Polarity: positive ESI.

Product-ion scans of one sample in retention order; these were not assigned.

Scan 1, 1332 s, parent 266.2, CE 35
100.1 11
119.3 13
138.3 25
166.1 55
167.1 85
168.1 17
173.1 18
174.1 44
175.4 19
194.1 22
195.1 31
197.0 13
202.1 478
203.1 19
220.2 36
222.0 35
223.0 124
224.5 27
225.3 30
236.2 13
238.0 999
239.1 50
248.3 103
249.1 179
250.2 93
251.0 258
257.2 15

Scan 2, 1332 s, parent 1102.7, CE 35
339.1 82
357.2 35
372.3 48
391.2 46
485.2 193
486.2 172
487.2 50
504.3 41
514.3 56
607.3 64
608.3 115
647.2 308
648.3 215
665.3 999
666.2 778
746.3 37
875.4 31
891.5 68
892.4 94
893.5 104
970.4 37
971.4 82
988.5 43
989.6 52
1043.5 97
1044.5 204
1083.8 163
1084.6 314

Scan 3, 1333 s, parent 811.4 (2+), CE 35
308.2 22
538.4 19
665.8 35
666.5 72
671.4 26
680.2 512
680.9 110
722.9 174
723.6 41
728.1 54
736.7 999
737.4 266
738.1 26
788.5 157
793.3 66
794.0 73
802.1 32
994.4 20
995.5 48
1065.5 73
1066.5 68
1067.5 20
1164.6 120
1165.6 148
1166.5 56
1221.6 46
1222.6 76
1223.6 34

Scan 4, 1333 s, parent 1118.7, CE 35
505.4 198
615.9 555
746.5 999
776.1 535
816.3 122
893.4 532
1045.7 655
1058.4 330

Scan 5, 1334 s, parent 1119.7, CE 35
464.3 194
837.1 994
850.9 87
920.9 999
967.1 409
1064.5 351
1091.6 185
1101.6 601

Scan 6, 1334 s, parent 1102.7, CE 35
339.1 64
372.2 45
485.3 316
486.3 240
487.2 49
504.3 61
505.3 34
598.3 53
607.2 126
608.2 86
632.4 34
647.3 354
648.3 268
665.2 999
666.3 856
745.6 50
834.3 56
874.8 35
891.4 55
892.4 155
971.5 81
988.4 46
989.5 56
1043.7 176
1044.5 184
1074.4 51
1083.5 173
1084.6 451

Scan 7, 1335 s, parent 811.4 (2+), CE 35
308.2 21
439.2 22
658.1 24
666.2 150
667.0 25
680.2 569
681.0 183
722.8 149
723.6 22
727.7 31
728.4 51
736.6 999
737.5 277
788.2 180
788.9 90
793.1 61
793.8 60
794.5 28
801.9 49
994.5 43
995.5 44
1065.4 69
1066.4 65
1164.6 157
1165.6 176
1166.5 35
1221.6 48
1222.6 80

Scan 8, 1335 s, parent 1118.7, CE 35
670.3 548
701.3 872
815.2 999
1091.9 795

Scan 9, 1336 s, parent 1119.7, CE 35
381.2 900
811.4 764
888.4 114
954.8 293
962.5 999
971.9 309
1015.0 633
1031.1 569
1091.9 369
1093.1 296

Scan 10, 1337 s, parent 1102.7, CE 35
339.1 45
391.1 60
485.2 224
486.3 255
504.3 45
505.3 32
598.2 36
607.3 82
608.3 78
638.4 42
647.2 229
648.3 286
665.3 793
666.2 999
746.3 45
874.5 38
875.6 38
891.4 55
892.4 141
893.5 49
970.8 46
971.5 93
988.5 47
1043.3 60
1044.4 269
1074.7 37
1083.7 69
1084.6 379

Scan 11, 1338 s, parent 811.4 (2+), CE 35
308.2 24
439.3 18
456.3 22
538.4 22
666.1 120
679.8 198
680.5 323
681.5 15
722.6 102
723.6 28
727.8 30
728.4 28
736.7 999
737.5 154
788.1 160
789.1 71
793.6 105
801.8 55
994.5 33
995.4 22
1065.5 70
1066.6 51
1164.5 141
1165.6 112
1166.6 31
1221.5 33
1222.6 57
1223.5 17

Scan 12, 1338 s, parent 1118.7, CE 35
486.1 93
732.4 130
891.1 297
893.6 129
894.7 190
1012.9 217
1046.8 110
1053.5 999
1071.5 149

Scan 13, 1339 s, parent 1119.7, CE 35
621.0 113
893.2 332
895.7 876
992.6 243
1001.2 999
1006.0 625
1040.6 585
1060.0 341
1073.0 390
1089.8 196
1100.9 188
1101.6 551
1106.0 532

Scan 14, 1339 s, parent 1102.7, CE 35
339.4 64
391.3 37
485.3 211
486.3 191
487.2 44
504.3 54
505.3 50
514.2 32
598.4 45
607.2 86
608.4 68
632.3 54
647.3 260
648.3 307
665.3 999
666.4 851
874.6 44
891.7 74
892.5 125
893.5 34
970.5 45
971.5 94
988.4 32
989.5 38
1043.4 118
1044.4 229
1083.6 151
1084.7 345

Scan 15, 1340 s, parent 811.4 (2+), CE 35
308.3 22
456.2 18
555.4 21
665.8 67
666.5 64
680.1 470
681.0 89
722.7 124
723.6 25
727.8 41
728.4 25
736.7 999
737.5 160
788.1 158
789.1 42
793.2 70
794.1 34
801.8 59
994.4 36
995.5 17
1065.4 70
1066.5 41
1164.6 162
1165.6 113
1166.5 38
1221.6 52
1222.6 60
1223.7 17

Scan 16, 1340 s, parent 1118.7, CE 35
587.1 172
632.9 121
844.7 266
877.3 273
892.4 123
894.5 76
902.6 332
1015.7 140
1050.4 100
1065.4 505
1096.9 999
1100.4 112

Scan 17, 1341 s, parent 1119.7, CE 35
602.5 664
611.9 943
666.0 195
701.6 999
720.4 901
1055.2 577
1091.9 344

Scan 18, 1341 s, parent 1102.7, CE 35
339.0 75
392.3 35
485.3 173
486.3 258
487.3 87
504.2 58
598.7 40
607.3 76
608.2 84
620.5 35
633.3 42
647.2 295
648.4 344
665.3 821
666.3 999
746.0 66
835.2 44
891.6 41
892.5 181
893.4 80
970.9 42
971.6 54
989.4 73
1043.3 40
1044.5 283
1074.4 68
1083.7 111
1084.6 470

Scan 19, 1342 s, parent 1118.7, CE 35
558.0 327
665.1 999
746.2 823
798.7 475
891.1 945
929.8 744
974.5 810
1092.0 447
1100.3 514

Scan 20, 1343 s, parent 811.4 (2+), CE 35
308.2 29
456.2 19
538.3 21
626.3 19
666.1 117
666.9 34
671.6 23
679.8 186
680.5 448
722.4 29
723.0 117
727.9 73
736.7 999
737.4 227
738.0 34
788.2 197
789.2 52
793.6 95
802.1 45
994.4 30
995.5 38
1065.6 68
1066.5 62
1164.6 134
1165.6 134
1166.5 48
1221.7 50
1222.5 64

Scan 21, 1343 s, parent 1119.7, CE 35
384.5 176
881.4 381
905.3 383
939.0 372
1002.5 999
1055.4 480

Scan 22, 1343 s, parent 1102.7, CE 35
339.2 48
372.3 32
391.3 49
485.3 202
486.2 170
487.2 45
504.3 59
607.3 66
608.4 36
619.4 32
647.3 254
648.4 227
665.2 999
666.3 599
746.3 31
834.4 38
875.4 38
891.3 84
892.3 132
893.4 62
970.8 45
971.6 72
988.5 38
989.4 44
1043.4 105
1044.3 192
1083.6 153
1084.5 369

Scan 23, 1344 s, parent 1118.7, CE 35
699.1 999
1074.1 741
1100.4 738

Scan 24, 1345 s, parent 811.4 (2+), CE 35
456.3 30
538.3 27
666.1 137
667.0 46
679.8 308
680.5 445
722.6 135
723.5 63
727.7 63
728.5 34
736.3 623
737.1 999
780.7 33
788.2 245
788.9 59
793.2 89
794.0 67
801.9 84
994.4 52
995.5 30
1065.5 96
1066.5 70
1164.5 172
1165.6 168
1166.5 44
1221.6 94
1222.5 66
1223.6 30

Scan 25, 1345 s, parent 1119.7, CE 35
648.3 197
667.4 282
691.9 993
759.4 385
762.5 957
782.6 127
825.6 149
982.3 169
1010.9 999
1052.3 465
1065.9 623

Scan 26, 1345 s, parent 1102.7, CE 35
339.3 56
357.1 53
391.1 64
485.3 259
486.2 192
487.1 38
504.5 47
514.3 40
536.4 40
607.3 191
608.4 83
632.3 45
647.3 369
648.3 312
665.2 999
666.3 886
834.4 45
875.2 40
891.4 55
892.3 126
893.3 71
970.4 37
971.4 102
989.5 41
1043.5 45
1044.4 280
1083.6 101
1084.5 520

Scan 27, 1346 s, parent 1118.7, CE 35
592.6 127
604.3 199
609.6 299
643.3 319
763.3 127
787.3 426
806.0 503
961.8 831
1061.9 999
1074.2 473
1104.6 511

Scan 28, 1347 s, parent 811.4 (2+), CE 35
308.1 31
538.4 23
666.1 186
667.0 30
680.1 655
681.0 159
722.6 152
723.5 52
727.7 44
736.4 626
737.1 999
788.2 204
789.0 84
793.2 66
794.0 85
801.8 71
994.4 34
995.3 26
996.4 27
1065.4 97
1066.4 88
1164.5 171
1165.5 172
1166.4 51
1221.6 73
1222.6 92
1223.6 24
1359.6 23

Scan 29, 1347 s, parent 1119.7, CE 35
429.1 144
501.9 189
507.1 144
522.1 177
602.6 69
627.0 129
771.7 122
964.8 999
1035.5 168
1063.7 231
1068.5 579
1071.4 425
1091.7 92

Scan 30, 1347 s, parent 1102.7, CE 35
339.2 71
357.2 37
372.3 34
391.3 34
485.3 201
486.3 165
487.2 32
504.3 83
514.3 29
598.3 42
599.3 33
607.3 118
608.2 70
647.3 295
648.3 212
665.3 999
666.3 584
746.3 53
834.4 38
891.4 47
892.4 141
970.3 46
971.5 70
1043.4 102
1044.5 201
1074.7 41
1083.8 198
1084.6 345

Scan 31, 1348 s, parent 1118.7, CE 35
666.7 405
781.3 95
815.2 152
894.4 999
955.9 105
1013.4 166
1054.8 159
1089.9 310
1091.4 219

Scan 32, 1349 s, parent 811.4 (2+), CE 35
308.2 39
456.2 35
666.2 147
667.0 40
671.7 41
679.9 216
680.5 513
722.7 140
723.4 67
728.1 74
736.4 663
737.1 999
738.1 41
788.2 221
789.0 99
793.5 173
794.6 35
801.9 39
994.4 42
995.5 36
1065.4 61
1066.5 87
1164.6 158
1165.6 196
1166.5 78
1221.6 75
1222.6 75
1223.5 40

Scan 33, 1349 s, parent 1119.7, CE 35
606.7 323
717.6 115
783.7 959
800.6 422
811.0 595
864.9 675
936.5 310
940.4 564
965.0 301
1035.7 999
1073.5 419

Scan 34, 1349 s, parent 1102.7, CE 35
339.2 75
340.2 39
372.3 44
485.3 255
486.3 205
487.4 61
514.3 50
536.2 39
607.4 130
608.3 85
632.2 36
647.3 285
648.4 276
664.7 57
665.3 900
666.3 999
746.1 39
834.6 65
860.5 37
891.5 44
892.5 101
893.5 91
971.4 58
989.5 68
1043.7 83
1044.5 270
1083.7 159
1084.6 484

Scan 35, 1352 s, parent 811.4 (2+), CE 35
308.3 33
456.2 18
666.2 120
667.1 24
680.1 456
681.0 98
722.4 59
723.0 99
727.7 47
728.4 25
736.6 999
737.4 201
738.0 32
788.2 148
789.0 59
793.3 70
794.1 66
801.4 22
802.1 55
994.4 29
995.4 24
1065.4 55
1066.4 60
1164.5 144
1165.6 128
1166.6 36
1221.6 88
1222.5 74

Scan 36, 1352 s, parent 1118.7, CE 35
678.4 999
892.3 108
893.8 307
902.7 317
908.3 492
909.2 102
997.5 218
1038.7 301
1090.4 548

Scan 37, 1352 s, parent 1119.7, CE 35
426.1 456
478.1 500
796.1 999
875.5 173
966.5 649
1074.2 677
1091.2 553

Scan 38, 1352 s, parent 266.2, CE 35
138.1 12
166.2 126
167.1 101
174.2 80
175.1 20
202.0 440
203.0 34
220.1 26
222.2 25
223.0 52
224.2 40
225.0 79
238.0 999
239.1 56
248.3 37
249.3 64
250.3 97
251.0 309
256.7 27

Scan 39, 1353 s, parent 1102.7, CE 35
339.3 82
340.1 29
372.1 38
391.3 58
485.3 239
486.3 245
487.3 29
504.2 43
505.4 39
598.3 30
607.3 128
608.3 39
647.3 250
648.3 216
665.3 999
666.4 614
834.4 36
891.4 46
892.4 139
893.4 45
970.5 54
971.5 65
988.5 32
989.4 34
1043.5 93
1044.4 167
1083.5 159
1084.5 396

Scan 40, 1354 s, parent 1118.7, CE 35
704.4 999
751.3 318
785.4 485
908.7 523
1082.4 291

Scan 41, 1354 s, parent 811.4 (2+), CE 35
308.2 32
439.1 24
456.2 27
538.3 22
665.8 60
666.5 88
679.8 250
680.5 325
722.3 56
723.0 110
727.8 54
736.6 999
737.5 195
780.6 22
787.8 95
788.5 129
793.2 69
794.0 70
801.7 44
994.4 35
995.5 20
1065.5 72
1066.6 53
1164.5 162
1165.6 122
1166.6 49
1221.5 63
1222.5 64

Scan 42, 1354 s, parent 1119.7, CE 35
844.7 999
934.1 735
1008.7 990
1101.7 180

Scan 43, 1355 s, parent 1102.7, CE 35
339.2 66
391.2 51
485.4 162
486.2 239
504.2 51
505.2 41
536.1 41
537.3 32
599.3 45
607.2 90
608.3 65
633.2 39
647.2 201
648.2 328
664.6 35
665.3 799
666.3 999
745.5 43
876.3 33
891.5 62
892.4 131
893.4 72
971.4 86
989.6 80
1044.4 275
1074.5 44
1083.6 94
1084.6 541

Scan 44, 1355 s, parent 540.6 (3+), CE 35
194.1 262
203.4 228
204.2 116
271.1 144
290.3 66
305.0 316
315.3 149
332.3 336
336.1 262
374.2 156
376.1 106
378.9 154
391.2 144
395.9 129
411.0 55
414.8 184
439.1 185
449.9 258
454.3 458
481.3 479
483.2 227
496.4 227
513.5 255
519.3 112
522.5 747
523.6 105
711.1 209
736.4 999

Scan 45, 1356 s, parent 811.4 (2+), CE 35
308.2 25
456.1 21
666.1 125
666.9 30
671.4 18
680.1 538
681.0 115
722.7 123
723.7 20
727.5 28
728.3 29
736.6 999
737.5 230
787.8 88
788.5 148
793.2 86
794.0 68
801.9 79
994.5 42
995.5 25
1065.5 55
1066.6 51
1164.6 165
1165.6 116
1166.5 27
1221.6 64
1222.6 43
1223.7 22

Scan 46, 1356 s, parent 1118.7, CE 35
493.4 999
614.9 241
672.4 161
751.6 412
833.6 650
846.9 162
1007.2 350
1101.1 313

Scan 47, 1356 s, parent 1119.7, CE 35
609.5 137
681.5 427
751.4 265
893.1 262
1009.1 999
1015.2 146

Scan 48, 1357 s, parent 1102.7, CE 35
339.3 73
485.3 209
486.3 217
504.3 31
514.3 36
598.4 35
607.4 89
608.3 66
632.3 29
633.5 25
647.3 265
648.3 154
665.2 999
666.3 634
746.4 38
835.2 28
875.5 50
891.3 64
892.4 142
893.4 55
970.6 41
971.5 42
989.5 50
1043.4 99
1044.3 174
1074.6 37
1083.6 156
1084.6 367

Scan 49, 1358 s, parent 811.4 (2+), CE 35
308.3 26
539.4 19
666.1 124
666.9 67
680.2 589
681.1 108
722.7 149
723.5 46
728.1 93
736.3 298
737.0 999
738.1 35
780.4 23
788.2 201
789.1 72
793.2 56
794.0 64
801.9 50
994.4 18
995.4 22
1065.5 44
1066.5 63
1164.5 110
1165.6 186
1166.6 55
1221.5 70
1222.5 76
1223.7 29

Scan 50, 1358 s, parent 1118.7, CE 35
502.3 310
527.4 185
585.2 83
647.6 89
665.3 89
716.8 999
751.5 850
956.8 733
1027.5 289
1074.1 652

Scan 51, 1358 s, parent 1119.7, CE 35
342.3 192
650.4 342
711.4 477
751.3 999
913.4 522
981.6 544
1086.8 531
